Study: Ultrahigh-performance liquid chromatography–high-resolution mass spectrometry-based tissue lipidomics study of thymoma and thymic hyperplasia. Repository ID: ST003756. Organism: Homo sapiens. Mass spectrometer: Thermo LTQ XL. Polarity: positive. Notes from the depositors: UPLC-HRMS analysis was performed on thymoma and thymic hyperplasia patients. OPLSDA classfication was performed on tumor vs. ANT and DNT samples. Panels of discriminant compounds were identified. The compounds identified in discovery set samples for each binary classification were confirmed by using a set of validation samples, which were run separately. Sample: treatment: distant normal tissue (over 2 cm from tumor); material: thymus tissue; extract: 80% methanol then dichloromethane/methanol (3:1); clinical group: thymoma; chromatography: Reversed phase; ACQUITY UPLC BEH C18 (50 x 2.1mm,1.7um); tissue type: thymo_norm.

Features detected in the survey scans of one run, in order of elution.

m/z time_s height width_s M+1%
918.847 1031 1.8e4 11 53
876.850 1031 1.5e4 6 -
900.832 1031 8.4e3 9 -
199.971 1031 7.3e3 7 -
903.871 1031 6.5e3 5 -
198.015 1031 4.3e3 8 -
870.765 1031 3.9e3 9 -
307.055 1031 3.8e3 49 -
384.336 1032 2.8e4 29 -
429.393 1032 1.0e4 15 -
834.790 1033 6.6e3 9 -
429.425 1033 6.3e3 8 -
151.061 1033 4.2e3 22 -
942.843 1033 3.9e3 10 -
212.149 1033 3.8e3 19 -
895.773 1033 3.5e3 10 -
199.967 1034 8.7e3 23 -
840.792 1034 6.5e3 14 -
455.420 1034 5.0e3 29 -
301.141 1034 3.9e3 8 -
139.050 1034 3.4e3 5 -
869.759 1034 3.3e3 5 -
385.343 1035 8.8e3 6 -
385.334 1035 3.8e3 9 -
103.113 1035 3.7e3 5 -
385.359 1037 8.8e3 23 -
144.065 1037 3.4e3 11 -
429.548 1038 6.7e3 6 -
241.622 1038 3.7e3 6 -
909.788 1039 3.5e4 9 45
100.650 1039 3.4e4 7 -
645.428 1039 4.4e3 23 -
883.772 1040 2.2e4 13 67
925.761 1040 2.1e4 12 55
958.880 1040 1.6e4 11 81
899.746 1040 1.4e4 8 53
905.770 1040 7.4e3 9 -
966.478 1040 5.3e3 6 -
896.775 1040 3.7e3 18 -
853.804 1041 4.0e4 8 26
874.763 1041 3.7e3 10 -
198.101 1042 1.5e4 8 -
935.803 1042 5.6e3 13 77
984.891 1042 3.5e3 5 -
384.369 1042 1.1e4 9 -
878.788 1042 4.3e3 7 -
384.330 1043 1.2e4 23 -
275.212 1043 4.9e3 33 -
109.076 1043 4.4e3 13 -
384.399 1043 4.0e3 9 -
429.431 1043 3.7e3 15 -
188.128 1043 3.0e3 20 -
199.968 1044 8.6e3 29 -
384.371 1044 8.1e3 13 -
272.938 1044 4.3e3 23 -
339.327 1044 3.6e3 9 -
194.118 1044 3.1e3 13 -
338.333 1045 1.0e4 12 -
645.092 1045 5.0e3 11 -
951.776 1045 4.4e3 11 -
199.973 1045 4.0e3 7 -
827.710 1045 3.5e3 14 -
858.759 1045 3.1e3 17 -
892.832 1046 2.1e4 13 43
429.536 1046 6.3e3 18 -
836.805 1046 6.3e3 7 -
720.553 1046 3.7e3 33 -
866.817 1047 1.2e4 17 66
682.486 1047 4.8e3 38 -
128.070 1047 4.0e3 15 -
458.401 1047 3.1e3 18 -
384.384 1048 6.9e3 22 -
338.323 1048 4.5e3 9 -
862.821 1048 3.9e3 12 -
102.133 1048 3.8e3 10 -
384.304 1049 4.2e3 19 -
450.298 1050 3.3e3 19 -
384.364 1051 1.3e4 18 -
114.055 1051 3.1e3 17 -
338.319 1052 4.2e3 26 -
113.071 1052 3.1e3 23 -
326.269 1052 3.1e3 28 -
318.944 1052 3.0e3 9 -
198.096 1053 1.1e4 10 -
216.159 1053 3.3e3 9 -
178.159 1053 3.3e3 5 -
958.878 1054 1.7e4 11 64
189.087 1054 4.5e3 32 -
466.399 1054 3.5e3 10 -
414.269 1054 3.4e3 12 -
936.886 1054 3.0e3 6 -
384.337 1055 2.6e4 32 -
429.341 1055 3.2e3 31 -
864.814 1055 3.1e3 8 -
880.832 1056 4.0e4 9 50
111.055 1056 3.7e3 20 -
984.894 1057 5.1e3 10 55
937.817 1057 3.8e3 12 78
198.016 1057 3.1e3 18 -
384.383 1058 4.5e3 8 -
885.788 1058 3.8e3 12 83
279.094 1059 3.0e3 19 -
894.846 1060 1.2e4 12 58
385.329 1060 3.1e3 11 -
384.310 1061 5.0e3 38 -
146.081 1061 4.6e3 40 -
199.964 1062 3.3e3 19 -
1047.796 1062 3.1e3 28 -
920.862 1063 1.5e4 13 60
946.877 1063 8.5e3 13 67
199.970 1063 6.0e3 6 -
429.377 1064 5.0e3 32 -
664.455 1065 4.2e3 21 -
158.118 1066 4.0e3 33 -
151.061 1067 4.1e3 22 -
338.332 1068 1.0e4 6 -
429.531 1068 5.5e3 15 -
287.074 1069 4.7e3 5 -
256.176 1069 3.3e3 31 -
934.878 1070 2.8e4 13 -
908.862 1070 2.5e4 13 -
939.833 1070 3.4e3 11 -
522.596 1071 3.2e3 6 -
615.743 1071 3.0e3 13 -
965.851 1072 4.0e3 6 -
966.437 1072 4.0e3 14 -
161.107 1073 3.8e3 5 -
199.972 1074 5.7e3 9 -
710.518 1074 3.0e3 11 -
195.123 1075 3.7e3 16 -
